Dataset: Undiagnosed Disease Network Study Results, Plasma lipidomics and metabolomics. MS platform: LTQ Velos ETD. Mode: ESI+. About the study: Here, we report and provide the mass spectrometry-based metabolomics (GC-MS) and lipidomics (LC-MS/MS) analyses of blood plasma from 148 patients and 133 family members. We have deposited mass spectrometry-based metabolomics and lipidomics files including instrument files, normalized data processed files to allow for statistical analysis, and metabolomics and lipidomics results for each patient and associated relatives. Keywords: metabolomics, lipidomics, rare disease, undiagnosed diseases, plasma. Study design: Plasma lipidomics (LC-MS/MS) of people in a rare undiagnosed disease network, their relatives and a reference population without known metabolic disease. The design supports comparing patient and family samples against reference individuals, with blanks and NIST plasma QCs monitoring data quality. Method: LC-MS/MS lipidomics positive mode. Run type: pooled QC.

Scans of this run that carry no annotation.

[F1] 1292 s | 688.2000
strong (>30%): 221.0836 223.0801 341.0160 343.0145 344.0151 345.0117 357.0662 361.0256
medium (5-30%): 149.0445 225.0425 342.0168 359.0599 402.9823 431.0852

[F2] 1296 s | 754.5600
strong (>30%): 392.2378 393.2244 394.2136
medium (5-30%): 361.2181 362.2188 363.2209 736.4796
weak (<5%): 735.4716

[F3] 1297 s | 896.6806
strong (>30%): 838.5955
medium (5-30%): 554.4066 811.6719 836.5301 837.6135

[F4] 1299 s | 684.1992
strong (>30%): 221.0839 341.0170 355.0691 359.0276 429.0879
medium (5-30%): 147.0653 149.0445 207.0319 225.0424 239.0946 266.9987 281.0506 285.0092 400.9838

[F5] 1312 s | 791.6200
strong (>30%): 184.0729 185.0765
medium (5-30%): 186.0773

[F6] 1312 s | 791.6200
strong (>30%): 183.9779
medium (5-30%): 184.9660 185.9725

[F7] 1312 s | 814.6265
strong (>30%): 184.0463
medium (5-30%): 185.0128 754.5098 795.6229
weak (<5%): 185.9873

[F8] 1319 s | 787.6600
strong (>30%): 184.0040
medium (5-30%): 184.9901 186.0392 769.6248

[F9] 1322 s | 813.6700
strong (>30%): 184.0414
medium (5-30%): 185.0136 186.0451 795.7665
weak (<5%): 794.7786

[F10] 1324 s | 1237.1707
strong (>30%): 1101.0536 1114.9728 1130.8707 1188.9429 1203.0765
medium (5-30%): 1013.1885 1026.1591 1027.1206 1100.1324 1114.0900 1202.4456 1204.3236 1205.0507 1221.0009

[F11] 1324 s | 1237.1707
strong (>30%): 1099.9181 1114.0289 1130.0142 1187.9617 1202.0652
medium (5-30%): 1026.0083 1099.1635 1113.0148 1129.1479 1203.9896 1219.9852
weak (<5%): 831.5598 1188.6494 1218.9985

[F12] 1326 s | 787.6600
strong (>30%): 183.9601
medium (5-30%): 184.9749 186.0772 769.5661

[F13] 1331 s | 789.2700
strong (>30%): 184.0728 237.0788
medium (5-30%): 185.0764 238.0794

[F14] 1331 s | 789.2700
strong (>30%): 184.0046 237.0252 238.0222
medium (5-30%): 185.0171 207.0395 311.0633 312.0314 355.0653 370.9731 372.0097
weak (<5%): 356.0453 446.0505 460.0814 608.1121

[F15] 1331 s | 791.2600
strong (>30%): 236.9830 237.9903 239.0043
medium (5-30%): 184.0177 185.0380 206.9896 239.9734 311.0317 312.0818 313.0793 371.0502 372.0725 373.0111 650.5436

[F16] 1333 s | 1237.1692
strong (>30%): 1100.8888 1114.9620 1188.8254 1203.0106 1204.9053 1220.9874
medium (5-30%): 831.7573 1026.9469 1100.1362 1114.0299 1130.8641 1189.7800 1202.3790 1219.7700

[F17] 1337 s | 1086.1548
strong (>30%): 1054.0073 1069.9711
medium (5-30%): 966.0575 1052.8960
weak (<5%): 1070.9222

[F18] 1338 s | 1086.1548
strong (>30%): 1052.9915 1069.0264
medium (5-30%): 964.9240 1068.0055

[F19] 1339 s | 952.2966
strong (>30%): 903.1732
medium (5-30%): 237.0764 681.1022 902.2633

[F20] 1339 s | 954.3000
strong (>30%): 237.0789
medium (5-30%): 238.0793 239.0753 311.0973
weak (<5%): 163.0601

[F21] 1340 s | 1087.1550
strong (>30%): 1056.0225 1072.0349
medium (5-30%): 968.0663

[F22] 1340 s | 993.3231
strong (>30%): 904.9883
medium (5-30%): 742.9577 816.9477 830.8813
weak (<5%): 220.9868 697.0444

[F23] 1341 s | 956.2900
strong (>30%): 237.0789 238.0793 239.0753
medium (5-30%): 240.0766
weak (<5%): 163.0599 311.0967

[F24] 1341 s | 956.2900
strong (>30%): 907.1082
medium (5-30%): 237.0022 237.9940 238.9809 906.2669

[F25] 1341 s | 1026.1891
strong (>30%): 147.0653 149.0443 221.0840 460.9509 535.9726 594.9333 595.9368 728.9219 729.9217
medium (5-30%): 400.9833 461.9519 534.9704 655.9014 743.9723

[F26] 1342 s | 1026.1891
strong (>30%): 905.9673 994.0509
medium (5-30%): 993.3379 1009.9170
weak (<5%): 904.9714

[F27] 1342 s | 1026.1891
strong (>30%): 147.0652 149.0445 221.0838 460.9506 534.9688 594.9359 654.9016 728.9205
medium (5-30%): 281.0511 341.0172 400.9835 608.9873 668.9530 742.9727

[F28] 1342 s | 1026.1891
strong (>30%): 993.0058
medium (5-30%): 904.9401 992.3432 1008.8648

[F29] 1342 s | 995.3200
strong (>30%): 906.9882
medium (5-30%): 699.0923 819.0828 832.9745 904.9341 906.0863

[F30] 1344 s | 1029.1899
strong (>30%): 996.1085
medium (5-30%): 907.0712 908.0490 995.2687 1012.2125
weak (<5%): 1011.5023

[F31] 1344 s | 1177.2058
strong (>30%): 1040.8220 1129.0844 1142.9421 1161.0308
medium (5-30%): 966.9773 1039.0347 1055.0415 1128.1569 1145.0468
weak (<5%): 952.9588 1143.7562 1160.3942

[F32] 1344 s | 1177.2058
strong (>30%): 1039.9397 1127.9835 1141.9175 1160.0056
medium (5-30%): 952.0092 965.9031 1038.8844 1054.0756 1127.0725 1144.0438

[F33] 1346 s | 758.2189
strong (>30%): 149.0448 221.0843 281.0511 299.0614 341.0177 355.0697 415.0366
medium (5-30%): 147.0657 207.0323 225.0428 282.0515 342.0182 359.0284 429.0886

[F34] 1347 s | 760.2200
strong (>30%): 147.0653 149.0444 221.0838 281.0504 282.0508 283.0476 299.0609 341.0170 342.0174 343.0146 355.0691 415.0352 417.0334
medium (5-30%): 359.0274

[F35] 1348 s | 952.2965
strong (>30%): 903.1541
medium (5-30%): 237.0176 681.0938 902.5380

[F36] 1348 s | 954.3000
strong (>30%): 237.0789
medium (5-30%): 238.0794 239.0754 311.0970
weak (<5%): 163.0600 223.0635

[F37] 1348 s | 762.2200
strong (>30%): 147.0653 149.0445 221.0839 223.0803 281.0507 282.0511 283.0478 301.0583 341.0166 342.0173 343.0147 357.0671 361.0258 417.0340

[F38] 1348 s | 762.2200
strong (>30%): 281.0507 282.0500 283.0348 284.0491 431.0417 432.0614 433.0386 505.0570 506.0425 507.0486
medium (5-30%): 285.0400 343.0013 430.0490 504.0872

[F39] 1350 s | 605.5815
strong (>30%): 299.2448 346.3407 570.5411 588.5003
medium (5-30%): 569.7194
weak (<5%): 300.2592

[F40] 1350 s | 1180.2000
strong (>30%): 1043.0306 1130.8793 1144.9205
medium (5-30%): 793.1315 954.8873 968.9694 1042.0732 1056.9927 1072.9298 1147.0630 1162.8795
weak (<5%): 967.9440 1056.1960 1146.1604

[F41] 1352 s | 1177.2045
strong (>30%): 1040.8777 1128.9806 1142.9403
medium (5-30%): 818.9662 967.0341 1055.0236 1070.9460 1141.8330 1145.0516 1160.8557

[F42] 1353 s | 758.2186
strong (>30%): 149.0445 221.0840 281.0506 299.0610 341.0172 355.0691 359.0278 415.0357
medium (5-30%): 147.0653 207.0319 225.0424 326.9648 344.9751 429.0880

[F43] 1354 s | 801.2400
strong (>30%): 184.0252
medium (5-30%): 185.0198 782.6671
weak (<5%): 783.7085

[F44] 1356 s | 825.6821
strong (>30%): 183.9937
medium (5-30%): 765.5697 766.5101 807.5927

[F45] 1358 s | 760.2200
strong (>30%): 147.0652 149.0445 184.0728 221.0838 281.0505 282.0510 283.0478 299.0607 341.0170 343.0144 417.0335
medium (5-30%): 342.0180 355.0687 415.0350

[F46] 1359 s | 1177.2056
strong (>30%): 965.8442 1039.9407 1053.9238 1127.7233 1142.1167 1159.9316
medium (5-30%): 951.9412 1069.0618 1069.9250 1141.4208 1143.9609
weak (<5%): 743.7656 925.9242 1038.9011

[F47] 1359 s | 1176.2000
strong (>30%): 1038.8210 1126.9302 1140.9042 1158.9506
medium (5-30%): 802.8919 950.9315 965.0244 1052.9856 1068.4508 1069.1045 1142.8992
weak (<5%): 1139.5278

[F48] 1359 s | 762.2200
strong (>30%): 184.0727 638.5839
medium (5-30%): 146.9814 147.0652 149.0445 221.0839 223.0795 281.0505 282.0510 283.0479 301.0583 341.0171 343.0145 417.0332

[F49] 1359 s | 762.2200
strong (>30%): 638.4802
medium (5-30%): 280.9542 281.9603 282.9548 430.9979 433.0130 505.0144 506.0428 507.0122
weak (<5%): 183.9267 432.0682

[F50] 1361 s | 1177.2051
strong (>30%): 1041.7340 1129.7104 1143.9526 1145.9554 1162.1647
medium (5-30%): 878.9124 953.9711 967.9755 1042.5009 1056.0167 1070.8967 1071.9972 1144.6539 1161.4984

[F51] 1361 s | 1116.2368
strong (>30%): 262.2523 264.2682
medium (5-30%): 149.0446 250.2523 263.2560 280.2624 282.2798 612.6035 614.6216 630.6168
weak (<5%): 265.2729

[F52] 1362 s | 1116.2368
strong (>30%): 612.6490 630.6414 994.0638 1010.0585
medium (5-30%): 262.1917 613.6157 631.5986 906.1414 954.7968 955.7717 980.1625 1068.1328 1082.1943 1100.1942

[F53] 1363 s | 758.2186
strong (>30%): 147.0654 149.0446 184.0730 221.0840 281.0507 299.0610 341.0172 355.0692 359.0279 415.0358
medium (5-30%): 207.0320 225.0426 326.9649 429.0887

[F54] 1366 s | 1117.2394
strong (>30%): 996.1186 1012.0329 1069.4819 1070.1915 1084.0848 1102.0323
medium (5-30%): 632.6041 893.4874 956.7188 981.9571 994.2675 995.2480 1010.1014 1010.9778

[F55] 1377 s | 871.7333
strong (>30%): 688.5288 813.4890
medium (5-30%): 268.0659 633.2666 689.6093 787.5803 811.6948 812.5060 842.6439 853.5648
weak (<5%): 491.2421 756.2368 800.5551 826.5697

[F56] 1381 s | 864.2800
strong (>30%): 237.0788
medium (5-30%): 238.0793 239.0751 311.0971
weak (<5%): 184.0726

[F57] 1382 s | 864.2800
strong (>30%): 236.9687
medium (5-30%): 206.9584 237.9925 238.9846 310.9742 313.0607 370.8994
weak (<5%): 312.0845 355.0474 373.1209 447.0784 461.1312 609.0266

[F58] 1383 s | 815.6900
strong (>30%): 184.0088
medium (5-30%): 184.9961 185.9917 797.6133

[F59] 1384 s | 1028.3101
strong (>30%): 237.0788
medium (5-30%): 238.0790 239.0751 311.0973
weak (<5%): 163.0597 207.0684 223.0634

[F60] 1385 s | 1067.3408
strong (>30%): 1012.5297
medium (5-30%): 650.5026 900.5599 955.2472 956.4133 979.7690 1011.2831

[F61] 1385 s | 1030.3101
strong (>30%): 237.0788 238.0793 239.0753
medium (5-30%): 163.0607 240.0760
weak (<5%): 207.0676 311.0961

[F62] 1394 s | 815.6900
strong (>30%): 183.9767
medium (5-30%): 184.9808 185.9789 797.5817

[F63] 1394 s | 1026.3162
strong (>30%): 978.1849
medium (5-30%): 237.0413 756.1362 977.3658

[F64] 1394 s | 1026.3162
strong (>30%): 977.2081
medium (5-30%): 237.0527 755.0931 976.5886

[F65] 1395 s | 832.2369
strong (>30%): 221.0840 281.0507 341.0172 355.0692
medium (5-30%): 147.0654 149.0446 225.0425 239.0947 266.9985 285.0093 299.0610 359.0279 400.9838 415.0358

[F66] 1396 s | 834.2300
strong (>30%): 149.0444 221.0838 281.0505 355.0689 356.0697 357.0669
medium (5-30%): 147.0653 225.0424 282.0511 283.0477 299.0608 341.0168 343.0150 417.0337

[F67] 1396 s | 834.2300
strong (>30%): 354.9731 355.9881 356.9745
medium (5-30%): 266.9159 268.9112 280.9589 281.9702 282.9799 428.9918 430.0056 431.0540 502.9944 504.0113 504.9902

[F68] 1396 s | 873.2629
strong (>30%): 813.6103 814.6522
medium (5-30%): 268.1287 531.2332 534.5408 694.5788 776.7017 787.5521 811.6808 836.5798 843.5952 855.6564
weak (<5%): 270.2043

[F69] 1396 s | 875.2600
strong (>30%): 815.6222 816.5764
medium (5-30%): 669.6029 691.8687 692.4756 790.9984 835.6902 836.5927 856.3954
weak (<5%): 639.4315 858.2397

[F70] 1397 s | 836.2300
strong (>30%): 221.0840 355.0689 357.0667 652.5988 776.5909
medium (5-30%): 149.0445 223.0798 281.0503 282.0510 283.0475 343.0154 356.0697 358.0673 653.6028

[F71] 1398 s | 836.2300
strong (>30%): 354.9697 355.9979 356.9835 776.5060 777.4742
medium (5-30%): 269.0181 280.9720 281.9940 282.9916 357.9840 358.9887 430.9980 505.0145 505.9763

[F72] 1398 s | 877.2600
strong (>30%): 183.9734 817.6707
medium (5-30%): 554.2363 562.4436 663.8651 735.3882 788.7470 816.2866 818.5491 839.7162 847.3385 849.9219 850.8636 869.8728

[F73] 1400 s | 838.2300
strong (>30%): 654.6136 778.6059
medium (5-30%): 146.9815 357.0669 358.0674 359.0643 655.6198 779.6115
weak (<5%): 283.0484 356.0690

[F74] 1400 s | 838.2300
strong (>30%): 778.4742 779.4965
medium (5-30%): 355.9737 356.9874 357.9492 358.9565
weak (<5%): 354.9893 359.9610

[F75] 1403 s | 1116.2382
strong (>30%): 820.7487 906.2091 954.8719 993.9133 1010.1344 1028.9454 1032.6490 1058.7540 1059.8588 1068.0930 1082.2379 1098.4077 1099.6978 1100.3300

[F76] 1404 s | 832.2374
strong (>30%): 221.0840 281.0507 341.0171 355.0691
medium (5-30%): 147.0654 149.0446 207.0319 225.0426 266.9984 285.0092 299.0609 359.0278 400.9836 415.0357

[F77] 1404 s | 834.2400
strong (>30%): 149.0444 221.0839 281.0506 341.0164 355.0689 356.0696 357.0670
medium (5-30%): 147.0653 225.0424 282.0512 283.0473 285.0085 299.0606 343.0137

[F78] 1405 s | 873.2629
strong (>30%): 812.5467 813.5751
medium (5-30%): 479.5211 573.6769 576.4589 592.5216 613.6068 689.9521 711.3877 749.5563 814.6271 815.6402 829.4445 838.7124

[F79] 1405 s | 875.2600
strong (>30%): 815.6392 816.7130
medium (5-30%): 184.1229 463.0013 839.7606 850.8554
weak (<5%): 268.1531 795.6116 856.9048

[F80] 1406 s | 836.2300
strong (>30%): 357.0668 652.5986 653.6028 776.5900
medium (5-30%): 146.9813 149.0444 184.0726 221.0839 281.0506 282.0511 283.0479 355.0695 356.0698 777.5925

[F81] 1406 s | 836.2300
strong (>30%): 357.0369 776.5753 777.5446
medium (5-30%): 281.1102 282.9990 355.1491 356.0839 358.0320 359.0315 431.1493 505.1042 507.1381
weak (<5%): 269.0035 282.0286

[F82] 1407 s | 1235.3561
strong (>30%): 429.0210 429.9699 1187.0215 1201.0571
medium (5-30%): 280.9916 281.9324 502.9445 609.1040 1098.9482 1112.8112 1116.9674 1132.1287 1175.8282 1218.7592

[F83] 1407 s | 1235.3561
strong (>30%): 355.1159 429.1295 834.6114 1146.8658 1186.0558 1199.8794
medium (5-30%): 430.3085 792.6917 925.5175 932.1252 1171.8959 1174.9469 1176.9744 1225.8772

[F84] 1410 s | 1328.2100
strong (>30%): 1278.9592
medium (5-30%): 1189.0143 1221.0242 1277.1119 1295.0175
weak (<5%): 1191.0779

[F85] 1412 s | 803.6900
strong (>30%): 184.0243
medium (5-30%): 185.0089 784.6590 785.6794

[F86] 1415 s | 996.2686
strong (>30%): 237.0788
medium (5-30%): 147.0652 149.0445 163.0602 221.0839 225.0424 281.0507 299.0608 311.0975 341.0171 355.0687 359.0284 415.0351 429.0875

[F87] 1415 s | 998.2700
strong (>30%): 237.0788
medium (5-30%): 147.0654 149.0447 163.0588 221.0839 223.0663 238.0788 239.0767 281.0503 299.0593 341.0168 355.0676 356.0687 415.0349

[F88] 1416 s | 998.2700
strong (>30%): 237.0016 238.9575 965.0521
medium (5-30%): 237.9580 281.0350 311.0483 354.9946 370.9302 429.0148 430.0081 431.0066 502.9825 504.0490 504.9574

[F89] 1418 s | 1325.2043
strong (>30%): 1189.0079 1276.8276 1292.9580
medium (5-30%): 1100.9387 1115.0487 1186.9734 1188.3243 1204.9227 1218.9703 1308.9634
weak (<5%): 1113.1984 1274.9609

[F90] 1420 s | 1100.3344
strong (>30%): 1051.4658 1052.1456
medium (5-30%): 236.9641 830.1496

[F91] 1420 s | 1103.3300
strong (>30%): 237.0789 238.0794
medium (5-30%): 163.0599 207.0684 223.0633 239.0755 311.0972
